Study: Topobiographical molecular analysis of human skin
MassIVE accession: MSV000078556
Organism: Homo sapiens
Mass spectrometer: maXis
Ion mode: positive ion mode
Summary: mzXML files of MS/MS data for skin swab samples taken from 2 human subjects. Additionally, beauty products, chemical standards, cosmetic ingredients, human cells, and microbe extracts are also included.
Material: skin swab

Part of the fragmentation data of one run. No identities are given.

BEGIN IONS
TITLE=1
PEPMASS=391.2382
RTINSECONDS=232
373.2222 999
374.2235 247
245.1368 231
355.2118 213
231.1214 175
217.1403 146
389.1931 136
171.0996 124
213.1125 118
157.0855 100
END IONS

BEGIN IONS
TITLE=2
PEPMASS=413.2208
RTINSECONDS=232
411.2140 999
397.2320 883
123.0435 836
219.1108 767
191.0751 650
122.1045 581
173.0860 581
186.0341 581
210.0654 581
221.1579 581
END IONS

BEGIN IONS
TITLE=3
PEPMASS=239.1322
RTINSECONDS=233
163.0746 999
105.0339 507
164.0784 139
106.0387 88
135.0426 61
179.0851 47
183.0847 47
211.0752 47
124.1517 45
105.0700 43
END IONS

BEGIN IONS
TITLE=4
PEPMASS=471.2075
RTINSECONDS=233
309.1490 999
310.1502 280
261.1061 107
137.0607 74
235.0749 72
147.0480 53
267.1049 46
105.0679 45
171.0830 45
161.0585 44
END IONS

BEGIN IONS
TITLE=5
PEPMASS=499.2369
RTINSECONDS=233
261.1104 999
262.1133 148
201.0668 107
449.2756 99
268.1569 96
125.0616 71
420.1146 71
187.0333 69
129.0256 66
209.0465 66
END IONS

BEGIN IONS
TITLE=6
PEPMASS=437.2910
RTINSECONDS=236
437.2874 999
435.2426 232
435.2665 209
419.2392 85
162.0646 73
179.1490 73
157.1020 71
365.2370 71
372.1580 68
152.0449 65
END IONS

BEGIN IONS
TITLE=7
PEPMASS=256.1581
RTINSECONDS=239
163.0757 999
105.0342 227
164.0783 116
239.1313 29
END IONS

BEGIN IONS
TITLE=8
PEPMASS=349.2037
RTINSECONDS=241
349.1990 999
333.2051 89
175.0033 77
235.1255 62
154.0765 60
181.0406 60
199.1320 60
250.9968 60
148.0921 57
198.0534 57
END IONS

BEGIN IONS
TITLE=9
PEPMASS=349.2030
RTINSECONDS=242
349.1985 999
109.0669 125
201.1401 109
229.1134 96
229.1646 96
200.0954 86
193.1209 82
107.0848 79
153.0912 79
170.0651 79
END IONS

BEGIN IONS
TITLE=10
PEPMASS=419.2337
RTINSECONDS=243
401.2179 999
227.1284 441
383.2036 281
245.1382 279
213.1108 247
231.1237 245
402.2224 153
384.2113 83
403.2227 70
261.1073 68
END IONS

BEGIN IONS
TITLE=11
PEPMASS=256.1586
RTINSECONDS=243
163.0758 999
105.0336 237
117.0927 195
164.0794 158
239.1262 76
145.0712 55
106.0366 49
123.0424 49
117.0043 42
165.0793 31
END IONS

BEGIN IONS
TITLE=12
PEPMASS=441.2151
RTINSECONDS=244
441.2090 999
139.1065 45
105.0760 40
407.2610 40
153.0441 38
195.1069 38
287.1160 37
183.1357 35
155.0577 34
177.1348 34
END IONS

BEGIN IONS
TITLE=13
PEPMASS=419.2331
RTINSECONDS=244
401.2171 999
227.1263 756
213.1127 532
245.1389 354
402.2232 344
387.2404 267
383.2073 260
261.1065 248
231.1204 245
417.2251 205
END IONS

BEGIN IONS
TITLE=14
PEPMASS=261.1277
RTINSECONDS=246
259.0931 999
215.9263 355
229.1586 355
244.0747 355
175.0480 322
201.1035 322
241.1113 322
170.1248 306
203.0734 306
225.0688 306
END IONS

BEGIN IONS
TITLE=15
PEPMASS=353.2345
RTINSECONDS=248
353.2306 999
351.2142 262
119.0461 84
249.0825 81
147.1164 75
141.0952 72
197.1145 69
245.1228 66
319.2405 66
189.0947 62
END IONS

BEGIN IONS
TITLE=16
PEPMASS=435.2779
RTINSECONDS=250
435.2716 999
401.2679 121
417.2574 107
169.1305 104
297.0544 93
433.2346 86
181.0432 83
141.9583 80
337.2010 80
149.0614 76
END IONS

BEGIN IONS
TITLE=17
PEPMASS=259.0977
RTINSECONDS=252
259.0938 999
217.1169 166
143.9932 135
250.1155 112
257.2451 105
167.1076 101
159.1393 97
223.0926 93
178.9918 81
231.0494 81
END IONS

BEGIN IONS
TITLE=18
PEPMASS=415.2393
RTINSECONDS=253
227.1283 999
171.1018 645
125.0958 508
189.1074 367
397.2202 331
379.2462 284
153.0908 231
145.0975 207
259.0850 195
365.2518 171
END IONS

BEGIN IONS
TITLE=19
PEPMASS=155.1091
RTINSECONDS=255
109.1008 999
137.0953 307
95.0494 241
110.1040 213
95.0880 160
99.0470 99
107.0856 84
119.0837 76
113.0611 74
97.9913 66
END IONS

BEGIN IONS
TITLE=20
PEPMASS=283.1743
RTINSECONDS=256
107.0491 999
189.1268 186
133.0668 107
283.1701 105
108.0534 97
147.1209 46
105.0759 44
147.0776 44
123.1192 42
148.0870 42
END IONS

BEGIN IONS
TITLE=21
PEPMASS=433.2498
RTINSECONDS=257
415.2332 999
227.1280 873
245.1382 541
397.2216 398
416.2375 238
228.1315 145
125.0960 103
398.2256 94
171.1010 80
246.1415 62
END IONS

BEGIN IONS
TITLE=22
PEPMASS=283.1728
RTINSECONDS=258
107.0494 999
189.1278 228
108.0526 164
190.1289 80
133.0642 77
147.0802 63
241.1143 50
166.0753 44
212.0380 43
187.0795 41
END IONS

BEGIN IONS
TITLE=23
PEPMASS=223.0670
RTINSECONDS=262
223.0643 999
207.0321 420
191.0008 410
180.9764 400
189.1312 350
178.9680 330
208.0273 330
209.0114 330
221.1156 290
119.0894 270
END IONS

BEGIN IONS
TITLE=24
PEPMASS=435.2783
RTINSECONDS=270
433.2573 999
399.2355 486
227.1245 376
249.1451 293
242.1838 284
145.0641 257
221.1639 257
195.0654 229
271.1082 229
339.1279 229
END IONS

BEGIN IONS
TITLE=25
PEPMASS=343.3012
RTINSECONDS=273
240.2320 999
241.2336 178
163.0766 153
105.0322 55
291.2036 52
164.0792 49
173.0977 49
209.1139 44
171.0987 43
172.1092 37
END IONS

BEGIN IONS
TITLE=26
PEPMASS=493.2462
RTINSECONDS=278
491.2640 999
183.1037 948
209.1230 871
111.0813 615
171.1196 615
270.1110 615
126.0687 589
156.0920 589
241.1517 589
248.1640 589
END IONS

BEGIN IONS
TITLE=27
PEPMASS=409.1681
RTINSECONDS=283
409.1634 999
407.2314 99
223.0958 83
367.1506 79
128.0587 76
161.0992 76
149.0590 73
279.1213 73
380.1938 73
374.2281 69
END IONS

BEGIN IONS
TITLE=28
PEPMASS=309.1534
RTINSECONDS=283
277.1198 999
229.0854 936
235.0733 936
163.0716 822
137.0607 809
293.2102 683
161.0613 645
255.1028 645
162.0654 620
133.0651 607
END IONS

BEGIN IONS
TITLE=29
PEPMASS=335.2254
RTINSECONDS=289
333.2061 999
149.0560 635
333.1692 587
105.0333 396
117.0652 396
148.0388 381
247.1720 381
279.2331 381
161.0941 365
165.1288 365
END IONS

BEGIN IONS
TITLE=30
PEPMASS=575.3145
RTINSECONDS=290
227.1269 999
401.2176 595
539.2811 565
415.2372 545
575.3156 421
557.2975 417
213.1097 405
388.2078 380
387.2032 355
558.2916 264
END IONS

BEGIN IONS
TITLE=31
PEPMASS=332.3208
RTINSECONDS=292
149.0601 999
270.2757 524
261.2253 425
105.0323 376
149.1365 326
91.0552 287
251.1037 277
155.1072 257
204.1144 247
295.2211 247
END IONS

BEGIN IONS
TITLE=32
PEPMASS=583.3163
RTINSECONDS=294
583.3081 999
581.3368 126
227.1351 122
580.3438 97
261.1578 93
280.1583 93
357.2184 93
431.2947 93
563.3201 93
449.0984 86
END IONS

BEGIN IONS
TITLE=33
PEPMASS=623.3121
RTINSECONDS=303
337.1043 999
621.3130 967
405.2203 870
621.7693 870
619.3970 805
261.1579 773
430.4793 773
313.2052 741
419.1534 741
531.3279 741
END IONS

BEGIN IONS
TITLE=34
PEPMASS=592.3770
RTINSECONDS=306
557.3301 999
387.2378 908
415.2328 410
245.1353 376
575.3389 372
227.1299 327
558.3331 285
416.2338 262
369.2255 251
539.3280 228
END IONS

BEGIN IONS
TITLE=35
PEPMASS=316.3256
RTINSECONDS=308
149.0610 999
282.2788 534
125.0949 482
173.1133 448
193.1236 430
263.2513 413
125.1594 396
149.0881 379
307.2070 379
241.1329 344
END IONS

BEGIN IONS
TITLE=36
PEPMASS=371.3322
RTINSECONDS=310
268.2617 999
269.2652 384
130.9931 82
135.0817 70
171.1088 70
211.1268 70
353.2204 67
280.1415 61
211.0489 55
227.1194 55
END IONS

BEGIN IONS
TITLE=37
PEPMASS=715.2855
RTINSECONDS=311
177.0541 999
145.0287 209
327.1585 157
117.0341 150
178.0598 120
247.0640 110
203.1086 105
149.0606 80
295.1329 65
137.0585 61
END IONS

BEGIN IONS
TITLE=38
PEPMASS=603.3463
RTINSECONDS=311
415.2321 999
397.2218 597
227.1273 531
585.3275 502
567.3139 355
416.2359 337
586.3287 169
568.3205 165
228.1310 110
125.0949 106
END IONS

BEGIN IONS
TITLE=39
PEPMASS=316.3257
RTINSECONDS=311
316.3217 999
149.0579 166
105.0344 135
279.2306 71
106.0913 68
189.1080 65
230.8832 65
261.2156 65
290.1592 65
201.1626 62
END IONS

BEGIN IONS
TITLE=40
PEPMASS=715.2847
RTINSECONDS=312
177.0540 999
178.0568 265
137.0609 224
327.1593 171
145.0276 164
189.0898 145
437.2026 138
151.0779 130
326.1505 127
305.2099 123
END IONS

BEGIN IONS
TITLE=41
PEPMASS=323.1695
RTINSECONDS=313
176.0835 999
321.2028 749
321.1106 698
133.0629 538
147.0806 384
151.0737 384
177.0908 359
259.1689 346
321.2378 327
161.0597 307
END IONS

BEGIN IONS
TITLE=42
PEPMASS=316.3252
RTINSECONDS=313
316.3211 999
281.2136 245
149.0599 138
279.2355 70
163.0751 64
105.0310 48
203.1300 45
241.1081 42
165.0929 40
282.1519 40
END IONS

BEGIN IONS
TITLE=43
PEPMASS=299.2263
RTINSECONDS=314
281.2097 999
263.1980 390
282.2173 330
257.2466 293
163.0764 248
243.1028 116
235.2110 109
135.1140 105
263.0771 105
139.1135 101
END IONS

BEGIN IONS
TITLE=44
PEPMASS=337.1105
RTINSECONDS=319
337.1057 999
335.2209 438
159.1169 73
253.0199 67
230.0987 54
317.2329 54
237.0965 52
313.6630 50
228.1306 48
257.1128 44
END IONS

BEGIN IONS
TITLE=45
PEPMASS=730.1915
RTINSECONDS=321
434.0754 999
416.0628 582
435.0788 281
149.0589 247
105.0323 161
417.0709 158
215.0230 133
197.0091 130
150.0606 120
160.9954 120
END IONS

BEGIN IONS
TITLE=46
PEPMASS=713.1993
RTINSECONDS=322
399.0757 999
149.0602 445
417.0841 415
400.0805 370
105.0347 176
197.0063 150
179.0021 138
337.1085 131
215.0224 123
711.4287 109
END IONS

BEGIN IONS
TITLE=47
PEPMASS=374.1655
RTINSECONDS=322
149.0599 999
105.0342 252
150.0645 136
106.0373 24
315.1166 22
END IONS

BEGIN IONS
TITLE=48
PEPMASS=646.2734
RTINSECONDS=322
337.1055 999
149.0601 425
315.1230 150
105.0338 60
332.1496 40
316.1268 38
150.0629 37
END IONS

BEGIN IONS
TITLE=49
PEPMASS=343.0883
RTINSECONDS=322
105.0335 999
149.0593 839
343.0857 802
283.0301 404
163.0769 388
285.0240 290
265.0161 285
212.9879 243
150.9863 228
269.0092 207
END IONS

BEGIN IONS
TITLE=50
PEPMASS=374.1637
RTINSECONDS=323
149.0606 999
105.0340 293
150.0622 221
337.1133 58
181.1208 53
217.1580 53
322.7130 51
374.1587 51
261.0583 49
326.0422 49
END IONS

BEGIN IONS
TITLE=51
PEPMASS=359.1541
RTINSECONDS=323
149.0611 999
105.0337 322
163.0752 313
343.2500 191
217.1456 142
150.0657 100
344.2572 67
125.0973 58
195.1013 58
187.1556 55
END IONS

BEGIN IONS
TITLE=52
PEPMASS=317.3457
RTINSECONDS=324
149.0598 999
105.0329 293
150.0626 154
106.0390 33
151.0647 30
195.1040 26
107.0395 25
205.1638 25
298.1913 25
123.0839 24
END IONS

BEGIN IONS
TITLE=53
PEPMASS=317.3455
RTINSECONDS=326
149.0604 999
105.0341 169
150.0626 166
245.2235 58
263.2357 49
264.2384 49
315.1221 40
129.0910 38
279.2303 37
153.1277 34
END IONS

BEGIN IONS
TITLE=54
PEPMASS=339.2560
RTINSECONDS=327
337.1047 999
339.2517 268
97.0627 43
186.0314 40
181.1342 37
207.1136 37
105.0394 35
143.0121 35
222.1554 35
139.0785 34
END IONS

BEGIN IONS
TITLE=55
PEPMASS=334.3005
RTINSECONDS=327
149.0604 999
105.0338 474
150.0637 264
281.2473 107
282.2543 76
332.3102 74
241.1391 68
147.1186 61
324.1790 61
177.1746 58
END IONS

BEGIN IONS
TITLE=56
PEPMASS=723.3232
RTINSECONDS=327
337.1045 999
338.1084 226
409.1967 173
339.2514 145
285.1891 141
497.2872 127
410.1998 109
721.4101 99
339.1174 95
235.0955 92
END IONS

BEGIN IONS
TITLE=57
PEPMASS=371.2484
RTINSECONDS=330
371.2433 999
127.1107 236
189.1108 125
171.1011 116
125.0968 98
107.0858 78
227.1292 70
161.1318 68
201.1494 47
109.1062 40
END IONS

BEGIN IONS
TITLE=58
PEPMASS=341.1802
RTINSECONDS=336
191.1072 999
133.0648 312
163.0745 299
325.1443 278
192.1087 260
135.0797 195
145.0655 166
341.1759 143
107.0490 140
105.0729 117
END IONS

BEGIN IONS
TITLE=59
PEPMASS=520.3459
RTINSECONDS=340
520.3406 999
184.0751 394
517.3213 146
369.1379 125
221.1235 113
518.3928 101
104.1076 89
153.0934 86
357.2299 83
125.0994 81
END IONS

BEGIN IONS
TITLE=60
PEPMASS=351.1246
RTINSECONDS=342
351.1196 999
333.1718 77
109.0628 74
277.2080 74
333.2262 74
105.0312 71
266.1455 71
339.6773 71
349.1335 71
349.1891 71
END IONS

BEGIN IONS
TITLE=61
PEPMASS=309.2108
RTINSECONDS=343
193.1229 999
194.1268 218
291.1954 112
275.2003 62
123.0450 58
307.1895 46
273.1890 44
177.1243 42
307.1443 42
293.2051 39
END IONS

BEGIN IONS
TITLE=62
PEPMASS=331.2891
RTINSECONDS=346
149.0591 999
105.0340 522
133.1042 289
139.1487 255
196.0828 244
277.2608 244
310.6805 244
279.2307 233
121.0981 222
165.0725 222
END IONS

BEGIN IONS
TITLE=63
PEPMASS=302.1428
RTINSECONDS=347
163.0755 999
105.0323 563
164.0772 189
270.1595 93
287.2002 82
242.1805 79
121.1047 76
113.0608 72
264.2125 72
91.9110 69
END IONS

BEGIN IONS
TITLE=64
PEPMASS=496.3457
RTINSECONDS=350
496.3405 999
184.0745 366
104.1064 107
337.0982 80
205.1175 74
147.0754 65
478.3255 61
124.9992 55
233.1579 54
247.1128 54
END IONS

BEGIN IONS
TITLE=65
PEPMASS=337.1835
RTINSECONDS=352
335.2185 999
313.1491 732
105.0679 699
280.8911 699
287.1095 699
298.8493 666
262.1164 633
335.2544 633
335.1777 433
END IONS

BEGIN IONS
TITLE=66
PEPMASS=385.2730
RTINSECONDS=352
385.2675 999
182.1140 185
138.0883 123
208.8739 86
261.1320 74
330.6794 74
121.1003 71
123.0861 71
303.2021 68
197.1254 66
END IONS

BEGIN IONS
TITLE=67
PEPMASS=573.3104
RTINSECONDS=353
313.2743 999
314.2782 371
393.2361 228
555.2963 209
98.9854 190
556.2887 144
315.2834 94
537.2781 94
394.2376 91
571.3600 87
END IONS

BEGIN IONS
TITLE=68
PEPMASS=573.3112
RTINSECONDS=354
313.2727 999
555.2920 364
314.2793 344
366.1368 131
537.3360 111
538.2799 111
537.2756 105
144.1100 95
188.1196 95
399.1714 82
END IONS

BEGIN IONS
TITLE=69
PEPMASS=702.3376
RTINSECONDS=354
365.1361 999
163.0749 315
105.0331 151
343.1532 130
344.1579 50
164.0784 49
360.1815 27
106.0350 23
END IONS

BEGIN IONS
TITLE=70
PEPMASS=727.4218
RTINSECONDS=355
385.2677 999
386.2722 208
381.1078 169
196.0957 95
382.1096 82
383.1102 76
387.2661 69
416.2234 56
407.2074 47
441.4921 45
END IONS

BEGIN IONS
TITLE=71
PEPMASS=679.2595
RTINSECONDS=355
337.1035 999
365.1328 665
338.1053 285
366.1405 250
677.4136 114
317.0943 84
335.2074 84
333.2033 80
676.4724 80
279.0843 77
END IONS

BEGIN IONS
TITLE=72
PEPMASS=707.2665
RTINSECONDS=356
365.1355 999
366.1415 237
691.4366 133
705.4674 125
705.3935 108
277.1912 100
445.2418 100
704.3877 100
105.0699 92
151.1111 92
END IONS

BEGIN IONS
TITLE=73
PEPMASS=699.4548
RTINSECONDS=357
699.4451 999
697.4208 237
383.1223 146
385.2647 123
646.4349 117
696.3563 104
681.4414 97
349.2635 84
679.4197 84
697.4900 84
END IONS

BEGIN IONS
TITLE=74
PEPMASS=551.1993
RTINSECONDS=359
149.0596 999
193.0867 790
105.0338 227
341.1035 144
150.0648 108
372.2690 95
177.1163 93
342.1060 85
548.3607 80
540.0339 77
END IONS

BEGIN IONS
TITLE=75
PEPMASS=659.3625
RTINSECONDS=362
365.1361 999
366.1370 394
656.8538 126
659.3711 93
367.1449 82
203.1045 68
318.2201 68
163.0760 66
105.0688 63
109.0668 63
END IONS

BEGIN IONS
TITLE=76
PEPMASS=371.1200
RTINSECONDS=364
163.0754 999
371.1147 805
105.0336 798
106.0359 163
309.0961 130
368.1454 117
310.0944 115
369.1421 105
295.0460 74
311.0977 66
END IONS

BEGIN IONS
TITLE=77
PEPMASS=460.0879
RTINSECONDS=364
191.1057 999
163.0769 629
235.1352 331
105.0325 291
309.2098 228
310.0451 213
107.0511 210
135.0799 181
323.1622 181
252.0076 142
END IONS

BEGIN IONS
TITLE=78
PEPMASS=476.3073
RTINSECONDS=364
191.1071 999
309.2068 160
135.0811 147
107.0472 77
310.2043 75
173.1003 70
403.2035 65
235.1341 62
192.1137 59
323.1621 59
END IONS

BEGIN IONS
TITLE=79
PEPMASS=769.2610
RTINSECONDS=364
427.1047 999
428.1106 320
105.0330 219
381.1013 142
163.0764 128
445.1147 128
197.0095 102
365.1320 96
365.1911 85
178.9999 83
END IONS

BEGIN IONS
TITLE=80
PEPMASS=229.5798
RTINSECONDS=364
209.0654 999
105.0332 327
160.9906 268
197.0134 223
179.0019 181
215.0188 162
218.0690 145
116.9999 136
225.0808 87
161.9962 84
END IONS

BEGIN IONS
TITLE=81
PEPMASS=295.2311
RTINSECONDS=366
277.2159 999
151.1120 411
278.2212 228
231.2139 213
259.2052 198
257.2510 195
119.0851 180
161.1360 171
249.2205 161
109.0997 143
END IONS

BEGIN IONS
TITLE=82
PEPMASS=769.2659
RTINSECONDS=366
427.1035 999
428.1102 364
445.1172 250
105.0333 194
163.0761 120
767.4207 103
429.1157 97
755.4142 91
301.0393 88
159.1219 79
END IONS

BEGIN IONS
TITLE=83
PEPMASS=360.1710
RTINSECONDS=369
163.0758 999
105.0342 252
164.0783 105
343.1540 85
344.1590 63
162.8275 28
106.0361 26
END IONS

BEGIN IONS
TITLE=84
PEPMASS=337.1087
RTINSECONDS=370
337.1051 999
149.1343 59
263.2377 59
91.0572 54
237.1883 52
209.0667 50
320.1966 50
264.1320 48
295.6889 48
313.0717 48
END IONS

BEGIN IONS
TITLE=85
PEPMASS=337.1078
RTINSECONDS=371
337.1038 999
263.2376 105
335.2217 95
171.1169 79
319.2082 79
335.1887 79
150.9949 73
322.2204 67
335.1524 63
218.0760 60
END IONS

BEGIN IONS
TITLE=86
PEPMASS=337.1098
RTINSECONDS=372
335.1267 999
171.1118 531
257.1862 510
95.0868 468
305.1756 468
221.1137 404
295.8668 404
263.2378 383
END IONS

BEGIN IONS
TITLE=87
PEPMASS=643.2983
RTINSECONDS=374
365.1354 999
367.1398 206
366.1406 173
625.4553 123
286.1873 105
609.4134 105
641.3579 94
199.9437 87
253.0548 87
461.3535 87
END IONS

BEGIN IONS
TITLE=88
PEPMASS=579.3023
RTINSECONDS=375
301.1429 999
577.3356 191
302.1430 160
576.3265 100
251.1574 72
268.1113 72
311.1819 72
319.1478 72
145.0975 69
257.1158 69
END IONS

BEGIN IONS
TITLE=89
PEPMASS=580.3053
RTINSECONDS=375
301.1416 999
302.1447 369
577.3301 58
226.0811 53
446.0786 51
151.1122 49
195.0958 49
285.2159 49
499.0354 49
107.0478 47
END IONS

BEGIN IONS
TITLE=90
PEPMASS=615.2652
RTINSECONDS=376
337.1043 999
423.2223 191
338.1057 144
613.3787 111
339.1214 96
227.1986 87
301.1385 81
227.1382 78
287.1361 78
437.7281 78
END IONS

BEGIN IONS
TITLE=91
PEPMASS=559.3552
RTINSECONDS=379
371.2421 999
397.2227 574
415.2312 528
227.1292 387
541.3374 302
125.0959 237
372.2426 226
416.2352 180
557.3459 161
189.1136 142
END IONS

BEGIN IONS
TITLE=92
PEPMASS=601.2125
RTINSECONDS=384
601.2049 999
599.3811 103
229.0503 93
599.4238 90
105.0343 87
283.2484 84
311.1258 81
319.2150 75
562.8582 75
247.0562 72
END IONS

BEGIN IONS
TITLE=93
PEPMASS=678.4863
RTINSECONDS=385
678.4789 999
661.4487 200
365.1352 193
366.1371 166
337.1040 150
309.1802 123
177.1084 120
247.2018 120
662.4505 107
263.1764 100
END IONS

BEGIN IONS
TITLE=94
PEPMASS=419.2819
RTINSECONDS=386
419.2773 999
163.0765 75
171.1169 75
359.3149 72
106.0402 66
417.2875 66
313.2090 61
153.0861 58
141.1117 55
225.1137 55
END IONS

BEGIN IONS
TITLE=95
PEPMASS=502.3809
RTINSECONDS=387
485.3475 999
502.3735 533
359.2076 434
133.0854 217
177.1106 205
291.2321 158
360.2060 155
486.3487 152
271.1555 138
425.2965 108
END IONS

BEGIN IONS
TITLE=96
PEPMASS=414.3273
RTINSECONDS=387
271.1556 999
397.2946 374
272.1546 301
133.0876 193
247.2065 131
105.0361 127
163.0733 120
273.1614 120
209.1177 116
398.2944 113
END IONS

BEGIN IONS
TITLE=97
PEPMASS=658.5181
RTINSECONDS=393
641.4776 999
642.4694 678
621.4136 559
459.2780 511
639.4393 487
640.4366 463
221.1375 452
469.3203 452
190.0799 333
359.2579 333
END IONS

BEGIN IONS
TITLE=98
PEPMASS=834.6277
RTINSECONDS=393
817.5851 999
831.4068 356
831.4719 356
265.1622 342
213.1238 328
436.2361 315
259.2016 301
807.3516 301
127.1465 287
331.1894 287
END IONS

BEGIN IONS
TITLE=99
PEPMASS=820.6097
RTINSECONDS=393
441.2917 999
673.2962 963
803.5684 963
177.1215 928
470.7350 892
386.1633 856
724.4055 856
631.0690 820
333.1569 785
221.1311 749
END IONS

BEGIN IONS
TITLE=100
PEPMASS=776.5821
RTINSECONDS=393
776.5723 999
760.5663 116
315.2950 110
759.5672 110
773.4732 106
151.1121 93
773.5577 93
391.1882 83
105.0719 80
148.1403 80
END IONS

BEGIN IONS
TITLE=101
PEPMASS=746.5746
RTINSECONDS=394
746.5635 999
729.5353 143
483.3674 140
730.5471 56
315.2925 53
239.1527 47
309.1998 44
195.1291 38
381.2021 37
119.0828 35
END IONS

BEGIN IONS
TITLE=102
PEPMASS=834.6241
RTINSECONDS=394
834.6144 999
831.5617 122
247.1217 104
133.0898 94
720.4246 94
818.5784 94
120.0872 90
184.0705 84
249.1856 84
751.4077 84
END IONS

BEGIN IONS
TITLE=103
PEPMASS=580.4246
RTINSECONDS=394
571.9010 999
572.3983 917
480.8001 836
572.9066 836
577.3439 591
133.0193 571
361.1217 571
408.8180 510
481.2274 510
263.1342 489
END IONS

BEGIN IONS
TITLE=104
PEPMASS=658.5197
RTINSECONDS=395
658.5100 999
641.4838 243
642.4836 188
133.0899 75
415.2551 50
221.1401 45
265.1660 45
597.4570 44
655.3773 41
345.2456 40
END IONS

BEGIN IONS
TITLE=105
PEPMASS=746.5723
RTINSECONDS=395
746.5635 999
729.5326 195
731.5410 95
587.4068 79
317.2221 74
730.5466 74
547.3463 70
267.1811 65
388.2449 60
484.3716 60
END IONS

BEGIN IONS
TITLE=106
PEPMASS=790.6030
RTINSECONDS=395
774.5687 999
773.5692 850
91.0667 659
184.0652 574
591.3531 553
610.4097 553
220.1301 531
485.3317 531
184.2190 510
203.1046 510
END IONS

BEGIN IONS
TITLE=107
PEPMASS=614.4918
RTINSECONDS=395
614.4857 999
597.4575 439
133.0840 138
415.2518 122
265.1620 108
177.1138 100
371.2255 92
221.1384 87
599.4537 84
295.2001 81
END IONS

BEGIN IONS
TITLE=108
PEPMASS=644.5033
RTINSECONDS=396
644.4941 999
627.4691 286
642.4838 168
628.4674 149
133.0860 98
460.2874 89
353.2125 86
221.1405 84
205.1383 74
337.1096 74
END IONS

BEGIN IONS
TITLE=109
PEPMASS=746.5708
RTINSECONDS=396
746.5627 999
483.3699 114
729.5363 111
730.5372 94
327.1985 89
177.1092 80
485.4016 78
295.1726 72
436.1615 72
361.1106 69
END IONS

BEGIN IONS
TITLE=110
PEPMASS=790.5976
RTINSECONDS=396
790.5870 999
773.5534 106
99.0451 88
171.1116 88
201.1457 77
685.2816 74
131.0683 68
774.5543 68
177.1099 63
219.1224 63
END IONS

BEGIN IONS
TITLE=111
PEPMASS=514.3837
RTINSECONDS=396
505.8643 999
506.3636 829
512.4102 711
508.3413 518
133.0844 370
295.2317 363
495.3880 363
177.1114 340
508.8554 340
417.2423 318
END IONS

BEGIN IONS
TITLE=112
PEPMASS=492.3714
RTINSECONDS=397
492.3678 999
483.8536 933
486.3238 656
484.3586 531
392.7504 273
484.8589 215
384.2334 172
393.2470 168
395.2192 156
221.1400 152
END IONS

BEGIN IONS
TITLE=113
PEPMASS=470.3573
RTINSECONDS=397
461.8372 999
470.3520 761
462.3401 615
464.3140 596
468.3915 486
133.0840 430
451.3613 419
373.2156 358
221.1349 196
371.2388 192
END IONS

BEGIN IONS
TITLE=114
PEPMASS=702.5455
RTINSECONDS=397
702.5365 999
685.5074 106
686.5118 95
365.1394 83
133.0886 77
227.2423 60
221.1400 58
503.3105 58
553.4294 49
687.4065 44
END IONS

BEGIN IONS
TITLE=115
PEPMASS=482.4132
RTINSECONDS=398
465.3774 999
283.1770 408
466.3806 220
133.0848 160
467.3830 129
221.1387 123
177.1125 109
265.1642 99
271.2625 79
284.1775 73
END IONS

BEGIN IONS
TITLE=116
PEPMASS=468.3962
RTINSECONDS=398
451.3654 999
283.1792 469
257.2481 306
133.0868 265
452.3665 242
221.1391 215
177.1136 213
362.2198 172
353.2092 125
461.8349 122
END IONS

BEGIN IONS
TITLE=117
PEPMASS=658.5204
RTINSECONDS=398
658.5117 999
641.4833 275
642.4893 81
459.2740 61
177.1147 49
643.4872 49
315.2916 48
371.2570 46
271.2619 45
639.4493 45
END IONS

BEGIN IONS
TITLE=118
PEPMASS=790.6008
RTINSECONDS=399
773.5647 999
177.1150 318
133.0965 291
584.3316 254
332.1490 236
382.3326 236
774.5496 236
292.1813 218
484.6835 218
505.2770 209
END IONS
